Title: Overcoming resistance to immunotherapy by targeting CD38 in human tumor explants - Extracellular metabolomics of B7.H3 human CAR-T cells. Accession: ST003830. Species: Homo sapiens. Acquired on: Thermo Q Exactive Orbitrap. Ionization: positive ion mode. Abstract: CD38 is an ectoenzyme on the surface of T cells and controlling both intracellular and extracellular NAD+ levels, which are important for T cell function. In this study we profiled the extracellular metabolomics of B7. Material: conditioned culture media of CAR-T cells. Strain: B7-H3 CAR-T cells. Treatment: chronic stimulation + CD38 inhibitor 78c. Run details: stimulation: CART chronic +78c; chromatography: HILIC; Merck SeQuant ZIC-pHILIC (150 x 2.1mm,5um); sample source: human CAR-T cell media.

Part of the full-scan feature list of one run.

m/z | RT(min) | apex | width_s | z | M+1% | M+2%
325.103 | 2.19 | 2.9e6 | 9 | 1 | 12 | -
170.118 | 2.19 | 2.7e6 | 15 | - | - | -
446.260 | 2.19 | 2.4e6 | 6 | - | - | -
249.124 | 2.19 | 1.9e6 | 8 | - | - | -
490.286 | 2.19 | 1.8e6 | 6 | - | - | -
247.119 | 2.19 | 1.5e6 | 13 | - | - | -
299.149 | 2.19 | 1.3e6 | 7 | - | - | -
466.316 | 2.19 | 1.2e6 | 6 | - | - | -
135.081 | 2.19 | 1.0e6 | 7 | - | - | -
229.155 | 2.19 | 1.0e6 | 7 | - | - | -
339.155 | 2.19 | 9.1e5 | 6 | - | - | -
162.091 | 2.19 | 8.8e5 | 7 | - | - | -
302.232 | 2.19 | 8.3e5 | 5 | - | - | -
305.157 | 2.19 | 8.2e5 | 8 | - | - | -
248.103 | 2.19 | 7.7e5 | 16 | - | - | -
165.066 | 2.19 | 6.9e5 | 14 | - | - | -
165.076 | 2.19 | 6.9e5 | 6 | - | - | -
235.133 | 2.19 | 6.2e5 | 5 | - | - | -
126.091 | 2.19 | 5.8e5 | 7 | - | - | -
86.096 | 2.19 | 5.7e5 | 44 | - | - | -
152.107 | 2.19 | 5.3e5 | 21 | - | - | -
500.185 | 2.19 | 5.1e5 | 6 | - | - | -
73.076 | 2.19 | 4.8e5 | 22 | - | - | -
220.043 | 2.19 | 4.7e5 | 5 | - | - | -
167.107 | 2.19 | 4.7e5 | 10 | - | - | -
155.107 | 2.19 | 4.6e5 | 62 | - | - | -
321.131 | 2.19 | 4.6e5 | 9 | - | - | -
266.150 | 2.19 | 4.5e5 | 7 | - | - | -
209.092 | 2.19 | 4.3e5 | 39 | - | - | -
278.113 | 2.19 | 4.2e5 | 13 | - | - | -
255.159 | 2.19 | 4.2e5 | 5 | - | - | -
193.134 | 2.19 | 4.2e5 | 46 | - | - | -
237.148 | 2.19 | 4.0e5 | 8 | - | - | -
249.087 | 2.19 | 3.8e5 | 29 | - | - | -
260.103 | 2.19 | 3.7e5 | 9 | - | - | -
265.155 | 2.19 | 3.7e5 | 5 | - | - | -
373.082 | 2.19 | 3.7e5 | 9 | - | - | -
279.134 | 2.19 | 3.6e5 | 8 | - | - | -
496.303 | 2.19 | 3.6e5 | 5 | - | - | -
582.304 | 2.19 | 3.6e5 | 8 | - | - | -
140.107 | 2.19 | 3.5e5 | 15 | - | - | -
323.087 | 2.19 | 3.4e5 | 7 | - | - | -
545.207 | 2.21 | 3.0e6 | 6 | 1 | 28 | -
325.122 | 2.21 | 3.0e6 | 8 | 1 | 14 | -
402.233 | 2.21 | 2.4e6 | 6 | - | - | -
274.107 | 2.21 | 2.4e6 | 5 | - | - | -
231.113 | 2.21 | 1.8e6 | 10 | - | - | -
151.087 | 2.21 | 1.8e6 | 9 | - | - | -
566.136 | 2.21 | 1.5e6 | 7 | 1 | 44 | -
174.149 | 2.21 | 1.5e6 | 10 | - | - | -
193.097 | 2.21 | 1.5e6 | 21 | - | - | -
288.217 | 2.21 | 1.5e6 | 5 | - | - | -
475.219 | 2.21 | 1.4e6 | 5 | - | - | -
162.076 | 2.21 | 9.9e5 | 17 | - | - | -
163.075 | 2.21 | 9.6e5 | 8 | - | - | -
261.131 | 2.21 | 9.2e5 | 5 | - | - | -
262.151 | 2.21 | 8.9e5 | 8 | - | - | -
253.071 | 2.21 | 8.7e5 | 9 | - | - | -
222.113 | 2.21 | 8.4e5 | 9 | - | - | -
153.102 | 2.21 | 8.1e5 | 17 | - | - | -
284.133 | 2.21 | 7.9e5 | 7 | - | - | -
300.216 | 2.21 | 7.4e5 | 5 | - | - | -
291.134 | 2.21 | 7.0e5 | 9 | - | - | -
265.129 | 2.21 | 6.2e5 | 10 | - | - | -
390.088 | 2.21 | 5.9e5 | 7 | - | - | -
133.086 | 2.21 | 5.6e5 | 17 | - | - | -
631.244 | 2.21 | 5.6e5 | 6 | - | - | -
275.139 | 2.21 | 5.4e5 | 21 | - | - | -
347.104 | 2.21 | 5.2e5 | 12 | - | - | -
166.086 | 2.21 | 5.0e5 | 24 | - | - | -
320.124 | 2.21 | 4.9e5 | 10 | - | - | -
165.102 | 2.21 | 4.1e5 | 13 | - | - | -
324.119 | 2.21 | 3.8e5 | 9 | - | - | -
107.086 | 2.21 | 3.7e5 | 8 | - | - | -
294.108 | 2.21 | 3.5e5 | 68 | - | - | -
116.071 | 2.23 | 1.0e6 | 15 | - | - | -
341.171 | 2.23 | 5.8e5 | 10 | - | - | -
260.140 | 2.25 | 1.6e6 | 12 | - | - | -
358.207 | 2.25 | 1.2e6 | 12 | - | - | -
274.201 | 2.25 | 7.7e5 | 14 | - | - | -
128.107 | 2.25 | 7.0e5 | 83 | - | - | -
476.093 | 2.25 | 5.9e5 | 7 | - | - | -
383.226 | 2.25 | 4.0e5 | 18 | - | - | -
276.098 | 2.25 | 3.3e5 | 15 | - | - | -
225.087 | 2.27 | 1.9e6 | 13 | 1 | 10 | -
279.098 | 2.27 | 1.0e6 | 21 | - | - | -
227.139 | 2.27 | 7.1e5 | 42 | - | - | -
178.097 | 2.27 | 6.8e5 | 14 | - | - | -
194.085 | 2.27 | 6.7e5 | 8 | - | - | -
194.118 | 2.27 | 6.2e5 | 52 | - | - | -
261.121 | 2.27 | 6.2e5 | 35 | - | - | -
217.097 | 2.27 | 3.4e5 | 14 | - | - | -
215.085 | 2.29 | 9.2e5 | 13 | - | - | -
152.082 | 2.29 | 8.1e5 | 17 | - | - | -
537.152 | 2.29 | 6.1e5 | 47 | - | - | -
206.045 | 2.29 | 5.9e5 | 15 | - | - | -
180.066 | 2.29 | 5.6e5 | 20 | - | - | -
175.119 | 2.29 | 5.2e5 | 46 | - | - | -
204.123 | 2.29 | 5.0e5 | 24 | - | - | -
132.102 | 2.31 | 2.2e6 | 37 | - | - | -
183.113 | 2.31 | 2.0e6 | 41 | - | - | -
274.092 | 2.31 | 1.2e6 | 15 | - | - | -
271.165 | 2.31 | 6.5e5 | 18 | - | - | -
305.113 | 2.31 | 5.6e5 | 15 | - | - | -
177.112 | 2.31 | 5.4e5 | 20 | - | - | -
241.071 | 2.31 | 5.2e5 | 20 | - | - | -
130.123 | 2.31 | 4.2e5 | 14 | - | - | -
138.074 | 2.31 | 3.8e5 | 14 | - | - | -
296.135 | 2.31 | 3.3e5 | 16 | - | - | -
208.108 | 2.33 | 1.1e6 | 24 | - | - | -
233.103 | 2.33 | 3.4e5 | 14 | - | - | -
169.061 | 2.35 | 1.0e6 | 13 | - | - | -
166.050 | 2.35 | 8.7e5 | 16 | - | - | -
200.055 | 2.35 | 7.9e5 | 12 | - | - | -
269.113 | 2.35 | 6.7e5 | 22 | - | - | -
146.060 | 2.35 | 5.2e5 | 10 | - | - | -
140.034 | 2.35 | 4.0e5 | 10 | - | - | -
239.079 | 2.35 | 3.3e5 | 16 | - | - | -
142.086 | 2.35 | 3.2e5 | 41 | - | - | -
159.092 | 2.37 | 1.8e6 | 13 | - | - | -
212.149 | 2.37 | 1.0e6 | 15 | - | - | -
217.104 | 2.37 | 9.7e5 | 13 | - | - | -
283.030 | 2.37 | 9.3e5 | 24 | - | - | -
274.128 | 2.37 | 5.0e5 | 17 | - | - | -
179.082 | 2.37 | 4.7e5 | 24 | - | - | -
211.045 | 2.37 | 4.6e5 | 22 | - | - | -
117.102 | 2.37 | 3.2e5 | 39 | - | - | -
267.145 | 2.39 | 2.7e6 | 21 | 1 | 13 | 21
206.093 | 2.39 | 2.1e6 | 16 | 1 | 11 | -
181.097 | 2.39 | 1.5e6 | 15 | - | - | -
144.048 | 2.39 | 1.1e6 | 10 | - | - | -
234.078 | 2.39 | 1.0e6 | 30 | - | - | -
104.107 | 2.39 | 8.6e5 | 73 | - | - | -
138.079 | 2.39 | 8.3e5 | 12 | - | - | -
186.113 | 2.39 | 8.0e5 | 39 | - | - | -
270.109 | 2.39 | 7.2e5 | 14 | - | - | -
154.050 | 2.39 | 6.5e5 | 23 | - | - | -
142.061 | 2.39 | 6.0e5 | 10 | - | - | -
384.129 | 2.39 | 5.0e5 | 25 | - | - | -
196.097 | 2.39 | 4.7e5 | 24 | - | - | -
167.073 | 2.39 | 4.6e5 | 23 | - | - | -
203.103 | 2.39 | 4.5e5 | 14 | - | - | -
142.123 | 2.39 | 4.0e5 | 55 | - | - | -
169.125 | 2.39 | 3.9e5 | 13 | - | - | -
314.123 | 2.39 | 3.4e5 | 16 | - | - | -
250.119 | 2.41 | 3.1e6 | 28 | 1 | 12 | -
127.050 | 2.41 | 2.1e6 | 23 | - | - | -
241.082 | 2.41 | 1.1e6 | 27 | - | - | -
170.131 | 2.41 | 6.4e5 | 12 | - | - | -
199.097 | 2.42 | 1.3e6 | 19 | - | - | -
139.087 | 2.42 | 1.3e6 | 15 | - | - | -
125.107 | 2.42 | 1.1e6 | 23 | - | - | -
141.102 | 2.42 | 8.5e5 | 16 | - | - | -
199.071 | 2.42 | 7.4e5 | 18 | - | - | -
208.097 | 2.42 | 7.1e5 | 37 | - | - | -
133.076 | 2.42 | 5.9e5 | 27 | - | - | -
167.076 | 2.42 | 5.6e5 | 7 | - | - | -
109.101 | 2.42 | 5.6e5 | 131 | - | - | -
279.159 | 2.42 | 5.0e5 | 94 | - | - | -
201.076 | 2.42 | 4.9e5 | 12 | - | - | -
260.059 | 2.42 | 4.3e5 | 22 | - | - | -
160.068 | 2.42 | 3.7e5 | 9 | - | - | -
269.100 | 2.42 | 3.3e5 | 38 | - | - | -
121.076 | 2.44 | 1.8e6 | 14 | - | - | -
136.063 | 2.44 | 1.1e6 | 14 | - | - | -
109.040 | 2.44 | 8.2e5 | 13 | - | - | -
271.056 | 2.44 | 5.4e5 | 17 | - | - | -
240.063 | 2.44 | 4.0e5 | 16 | - | - | -
123.092 | 2.44 | 3.7e5 | 14 | - | - | -
160.069 | 2.44 | 3.6e5 | 12 | - | - | -
127.039 | 2.46 | 2.9e6 | 10 | 1 | 8 | -
151.123 | 2.46 | 1.7e6 | 15 | - | - | -
124.076 | 2.46 | 1.2e6 | 12 | - | - | -
168.079 | 2.46 | 6.6e5 | 13 | - | - | -
85.040 | 2.46 | 6.2e5 | 14 | - | - | -
168.102 | 2.46 | 5.6e5 | 23 | - | - | -
120.068 | 2.46 | 5.1e5 | 16 | - | - | -
169.141 | 2.46 | 5.1e5 | 15 | - | - | -
173.129 | 2.46 | 4.6e5 | 18 | - | - | -
238.119 | 2.46 | 4.3e5 | 28 | - | - | -
124.043 | 2.48 | 3.8e5 | 12 | - | - | -
109.076 | 2.50 | 2.6e6 | 12 | 1 | 8 | -
236.103 | 2.50 | 6.5e5 | 31 | - | - | -
285.108 | 2.50 | 3.7e5 | 24 | - | - | -
198.053 | 2.52 | 2.0e6 | 10 | - | - | -
213.123 | 2.52 | 1.9e6 | 32 | 1 | 11 | -
167.076 | 2.52 | 5.6e5 | 5 | - | - | -
220.082 | 2.52 | 5.4e5 | 13 | - | - | -
222.053 | 2.54 | 1.9e6 | 10 | - | - | -
239.049 | 2.54 | 5.7e5 | 69 | - | - | -
138.066 | 2.58 | 1.3e6 | 15 | - | - | -
138.091 | 2.58 | 1.1e6 | 15 | - | - | -
243.088 | 2.58 | 6.8e5 | 17 | - | - | -
295.092 | 2.58 | 4.4e5 | 23 | - | - | -
167.076 | 2.58 | 4.2e5 | 3 | - | - | -
175.087 | 2.60 | 5.2e5 | 15 | - | - | -
182.081 | 2.62 | 6.9e5 | 19 | - | - | -
130.086 | 2.64 | 1.1e6 | 19 | - | - | -
188.128 | 2.64 | 7.3e5 | 36 | - | - | -
247.108 | 2.64 | 5.7e5 | 19 | - | - | -
